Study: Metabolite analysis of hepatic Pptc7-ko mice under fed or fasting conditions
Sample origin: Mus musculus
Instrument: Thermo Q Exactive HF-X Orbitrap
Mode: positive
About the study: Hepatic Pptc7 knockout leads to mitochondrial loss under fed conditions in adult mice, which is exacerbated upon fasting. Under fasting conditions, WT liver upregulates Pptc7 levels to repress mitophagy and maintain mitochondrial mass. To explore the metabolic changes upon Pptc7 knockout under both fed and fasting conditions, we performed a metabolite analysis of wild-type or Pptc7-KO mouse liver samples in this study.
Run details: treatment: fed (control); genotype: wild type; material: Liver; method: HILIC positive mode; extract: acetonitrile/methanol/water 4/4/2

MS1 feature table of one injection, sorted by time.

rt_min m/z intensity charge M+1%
12.14 726.935 5.2e5 - -
12.14 270.956 4.1e5 - -
12.16 308.933 3.5e6 1 7
12.16 570.916 7.3e5 1 10
12.16 652.919 4.3e5 - -
12.17 242.961 3.6e6 1 5
12.17 612.984 2.1e6 1 17
12.17 390.936 1.6e6 1 10
12.17 205.944 6.1e5 - -
12.18 472.939 1.3e6 - -
12.18 554.942 1.2e6 1 11
12.18 694.987 1.0e6 1 22
12.18 287.946 7.5e5 - -
12.18 270.977 6.2e5 1 16
12.18 280.092 5.9e5 - -
12.18 776.989 5.6e5 1 23
12.18 718.948 4.8e5 - -
12.18 369.949 3.6e5 - -
12.19 597.010 4.3e6 1 16
12.19 228.021 3.4e6 1 7
12.19 374.962 2.5e6 - -
12.19 679.013 1.9e6 1 21
12.19 456.965 1.6e6 1 15
12.19 538.968 1.4e6 1 13
12.19 761.015 1.0e6 1 20
12.19 620.971 8.9e5 1 15
12.19 685.434 8.8e5 1 50
12.19 636.945 7.4e5 1 17
12.19 254.982 6.6e5 - -
12.19 353.975 4.7e5 - -
12.19 843.018 4.2e5 - -
12.19 269.284 3.8e5 - -
12.19 200.040 3.5e5 - -
12.20 142.948 1.5e6 - -
12.20 189.970 7.2e5 - -
12.20 140.068 3.6e5 - -
12.21 107.967 1.2e6 - -
12.21 246.933 5.4e5 - -
12.22 271.972 1.1e6 - -
12.22 148.993 8.2e5 - -
12.22 183.974 8.1e5 - -
12.22 168.099 5.6e5 - -
12.22 702.974 5.4e5 - -
12.22 266.922 4.1e5 - -
12.22 435.978 3.4e5 - -
12.23 164.930 1.8e6 - -
12.23 344.984 4.0e5 - -
12.24 250.949 4.7e5 - -
12.27 104.107 2.7e6 - -
12.28 262.981 4.1e5 - -
12.31 222.005 3.8e5 - -
12.37 389.131 3.4e5 1 14
12.42 86.097 4.3e5 - -
12.46 223.074 8.3e5 1 7
12.47 88.076 1.8e6 1 4
12.47 106.086 9.5e5 1 5
12.48 86.909 3.1e6 - -
12.48 111.055 5.7e5 - -
12.49 255.100 1.2e6 1 9
12.49 125.938 8.4e5 - -
12.50 111.092 4.2e5 - -
12.50 127.935 3.6e5 - -
12.51 74.097 1.7e6 - -
12.51 134.117 1.1e6 1 8
12.53 225.207 6.7e5 - -
12.53 118.123 5.8e5 - -
12.53 495.194 4.6e5 1 22
12.54 90.055 4.8e5 - -
12.55 160.264 2.1e6 - -
12.55 130.123 7.3e5 1 16
12.56 181.028 2.3e6 - -
12.56 160.000 1.6e6 1 10
12.56 664.456 7.8e5 1 25
12.56 160.171 3.8e5 - -
12.56 288.289 3.7e5 - -
12.57 101.060 2.6e6 1 8
12.57 111.092 4.7e5 - -
12.59 79.990 1.4e6 - -
12.59 182.115 9.2e5 - -
12.60 663.453 1.7e6 - -
12.60 162.140 1.4e6 - -
12.60 160.631 1.2e6 - -
12.60 159.638 1.2e6 - -
12.60 274.273 7.4e5 - -
12.61 124.087 8.5e5 - -
12.61 114.066 5.1e5 - -
12.63 160.004 6.8e5 - -
12.63 86.097 4.8e5 - -
12.64 272.017 4.2e5 - -
12.64 84.064 3.4e5 - -
12.65 79.990 1.3e6 - -
12.66 118.086 6.5e5 - -
12.68 86.097 4.4e5 - -
12.70 241.129 3.8e5 - -
12.71 120.966 5.4e5 - -
12.71 90.092 5.2e5 - -
12.73 162.112 8.8e5 - -
12.73 118.123 5.9e5 - -
12.73 721.506 5.7e5 1 52
12.74 222.055 5.9e5 1 10
12.75 74.061 7.2e5 - -
12.79 69.045 4.6e5 - -
12.87 455.162 1.2e6 1 20
12.87 90.092 6.9e5 - -
12.91 164.008 1.6e6 - -
12.91 185.990 6.4e5 - -
12.91 205.035 3.9e5 - -
12.91 120.081 3.4e5 - -
12.98 138.058 1.3e6 - -
13.03 100.087 3.7e6 - -
13.03 138.058 1.4e6 - -
13.04 112.087 1.8e6 1 6
13.04 106.087 1.1e6 - -
13.04 74.061 8.1e5 - -
13.04 111.055 7.2e5 - -
13.04 101.071 6.4e5 - -
13.07 95.061 6.1e5 1 7
13.08 156.042 9.5e5 1 4
13.21 138.058 2.0e6 - -
13.21 425.044 4.5e5 1 13
13.23 170.057 1.1e6 1 4
13.25 110.071 1.5e6 - -
13.38 108.056 3.6e5 - -
13.41 196.073 3.8e5 1 8
13.45 144.982 1.2e6 - -
13.65 69.045 4.3e5 - -
13.71 230.247 4.6e5 - -
13.77 88.076 3.5e6 - -
13.90 233.149 1.1e6 1 10
13.92 194.057 1.2e6 1 8
14.01 345.078 4.8e5 1 12
14.18 246.156 3.9e5 1 9
14.26 185.070 3.9e5 - -
14.26 125.000 3.6e5 - -
14.27 367.139 3.7e6 1 12
14.27 262.050 2.6e6 1 4
14.27 389.121 2.6e6 1 11
14.27 222.029 2.5e6 1 6
14.27 362.009 2.0e6 1 12
14.27 439.986 7.6e5 1 18
14.27 86.097 7.3e5 1 7
14.27 449.087 7.0e5 1 20
14.27 340.027 6.1e5 1 12
14.27 535.974 5.2e5 1 23
14.27 300.006 4.5e5 - -
14.27 228.037 4.4e5 - -
14.27 297.588 4.4e5 2 18
14.27 430.886 3.9e5 1 25
14.27 517.964 3.8e5 1 23
14.28 120.102 2.7e6 1 6
14.29 132.077 4.1e5 - -
14.33 104.107 7.6e5 - -
14.35 124.087 6.6e5 - -
14.40 101.071 5.5e5 - -
14.42 111.055 4.0e5 - -
14.58 90.092 5.8e5 - -
14.60 250.093 6.0e5 - -
14.60 298.096 5.0e5 1 13
14.60 113.107 3.6e5 1 7
14.67 203.139 5.6e5 1 11
14.86 375.223 4.4e5 1 19
14.92 146.980 5.4e5 - -
15.06 218.150 1.4e6 1 10
15.12 232.140 3.5e5 1 9
15.35 484.276 1.1e6 1 26
15.36 357.122 2.3e6 1 15
15.36 242.642 8.8e5 2 26
15.53 177.123 5.0e5 1 8
15.79 203.150 4.1e6 1 8
16.19 204.134 7.8e5 1 9
16.24 189.134 3.0e6 1 7
16.35 188.139 8.0e5 1 9
16.45 309.165 5.7e5 1 14
16.79 175.119 1.2e6 1 7
16.90 174.123 3.4e5 1 7
17.15 107.967 5.6e5 - -
17.18 96.045 4.1e5 - -
17.29 74.061 5.5e5 - -
17.29 96.045 4.5e5 - -
17.31 148.110 3.8e5 - -
17.32 99.092 1.5e6 1 6
17.32 129.102 9.3e5 1 7
17.32 134.100 9.2e5 - -
17.32 100.076 5.0e5 - -
17.32 191.076 4.5e5 - -
17.33 115.087 2.6e6 1 6
17.33 102.092 2.0e6 1 6
17.33 70.066 1.5e6 1 5
17.44 124.087 4.2e5 - -
17.73 164.074 2.4e6 1 6
17.73 102.055 1.2e6 1 5
18.06 113.107 4.3e5 1 8
18.08 130.086 1.5e6 1 7
18.09 84.081 7.5e5 1 6
18.09 98.097 4.9e5 1 6
18.38 124.087 3.6e5 - -
18.66 139.057 3.7e5 - -
18.66 212.019 3.7e5 - -
18.67 206.077 3.5e5 1 13
18.71 124.087 3.5e5 - -
